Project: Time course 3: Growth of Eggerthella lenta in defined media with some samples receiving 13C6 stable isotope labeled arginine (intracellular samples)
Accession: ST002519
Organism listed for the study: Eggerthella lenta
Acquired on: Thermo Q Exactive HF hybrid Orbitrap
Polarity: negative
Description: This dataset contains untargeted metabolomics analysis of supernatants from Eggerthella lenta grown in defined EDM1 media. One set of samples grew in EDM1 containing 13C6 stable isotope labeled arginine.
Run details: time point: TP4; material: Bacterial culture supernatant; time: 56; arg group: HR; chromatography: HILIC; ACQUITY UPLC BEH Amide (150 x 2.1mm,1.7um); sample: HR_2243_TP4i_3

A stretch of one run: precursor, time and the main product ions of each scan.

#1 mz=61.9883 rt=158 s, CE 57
strong (>30%): 61.988

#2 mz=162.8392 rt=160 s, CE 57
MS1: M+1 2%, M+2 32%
strong (>30%): 162.839
medium (5-30%): 61.988
weak (<5%): 66.010 89.117 102.087

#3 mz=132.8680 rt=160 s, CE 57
strong (>30%): 132.868
weak (<5%): 80.108 104.899

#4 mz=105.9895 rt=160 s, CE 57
strong (>30%): 59.996
medium (5-30%): 105.989
weak (<5%): 53.143 56.450 102.967

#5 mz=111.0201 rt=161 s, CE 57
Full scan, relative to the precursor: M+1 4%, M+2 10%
strong (>30%): 111.020
medium (5-30%): 69.324

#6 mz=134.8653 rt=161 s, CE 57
strong (>30%): 134.865
weak (<5%): 62.091 104.900

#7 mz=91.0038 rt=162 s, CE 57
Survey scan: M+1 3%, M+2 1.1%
strong (>30%): 69.936

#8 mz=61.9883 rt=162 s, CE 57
strong (>30%): 61.988

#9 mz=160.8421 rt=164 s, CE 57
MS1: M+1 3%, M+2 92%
strong (>30%): 160.842
medium (5-30%): 116.929
weak (<5%): 61.988 99.926 130.986 142.925

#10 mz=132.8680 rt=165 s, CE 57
strong (>30%): 132.868
weak (<5%): 53.665 88.731 95.116 104.260 110.434

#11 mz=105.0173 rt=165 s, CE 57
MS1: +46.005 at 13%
strong (>30%): 59.996
medium (5-30%): 57.384 64.859 70.314 94.562 97.724

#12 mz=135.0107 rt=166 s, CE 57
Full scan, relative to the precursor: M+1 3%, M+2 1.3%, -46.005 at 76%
strong (>30%): 50.578 64.406 75.373 92.151 96.689 97.557 107.403

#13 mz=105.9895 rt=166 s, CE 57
strong (>30%): 59.996
medium (5-30%): 85.026 105.989

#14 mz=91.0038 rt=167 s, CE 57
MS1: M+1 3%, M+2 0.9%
strong (>30%): 56.930 73.936 76.933 89.010

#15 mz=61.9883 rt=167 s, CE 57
strong (>30%): 61.988

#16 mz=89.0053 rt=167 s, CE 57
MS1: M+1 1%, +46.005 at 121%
strong (>30%): 51.000 56.302 64.428 72.961

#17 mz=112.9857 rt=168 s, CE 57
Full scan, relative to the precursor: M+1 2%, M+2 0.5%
strong (>30%): 68.996
weak (<5%): 112.985

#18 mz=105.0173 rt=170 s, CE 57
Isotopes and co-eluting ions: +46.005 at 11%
strong (>30%): 59.996
medium (5-30%): 74.903 75.795 95.534 96.809

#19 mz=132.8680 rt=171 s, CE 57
strong (>30%): 132.868
weak (<5%): 67.297 85.205 99.529 127.017

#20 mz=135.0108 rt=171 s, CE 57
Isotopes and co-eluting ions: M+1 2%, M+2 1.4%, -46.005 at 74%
strong (>30%): 70.482 82.186 88.882 106.167

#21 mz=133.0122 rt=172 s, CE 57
strong (>30%): 55.892 80.965

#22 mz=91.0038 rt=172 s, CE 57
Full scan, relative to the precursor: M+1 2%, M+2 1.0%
strong (>30%): 56.579 62.751 74.290 89.008

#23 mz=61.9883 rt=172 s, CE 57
strong (>30%): 61.988

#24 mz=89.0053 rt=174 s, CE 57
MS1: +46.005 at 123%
strong (>30%): 59.572 75.788 77.306 80.258 85.786

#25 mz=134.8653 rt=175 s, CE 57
strong (>30%): 134.866
weak (<5%): 83.979

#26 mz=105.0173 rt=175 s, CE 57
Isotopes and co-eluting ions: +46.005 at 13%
strong (>30%): 59.996
medium (5-30%): 85.459

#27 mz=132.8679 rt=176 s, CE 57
strong (>30%): 132.868
weak (<5%): 51.654 72.425 80.075 87.994

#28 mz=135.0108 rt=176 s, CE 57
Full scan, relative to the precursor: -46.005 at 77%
strong (>30%): 63.078 68.027 95.900

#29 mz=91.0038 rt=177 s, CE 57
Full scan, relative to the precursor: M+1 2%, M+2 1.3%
strong (>30%): 51.318 58.560 63.347 65.888 66.145 73.842 75.795

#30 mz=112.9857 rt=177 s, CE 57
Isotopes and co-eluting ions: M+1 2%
strong (>30%): 68.996
weak (<5%): 112.986
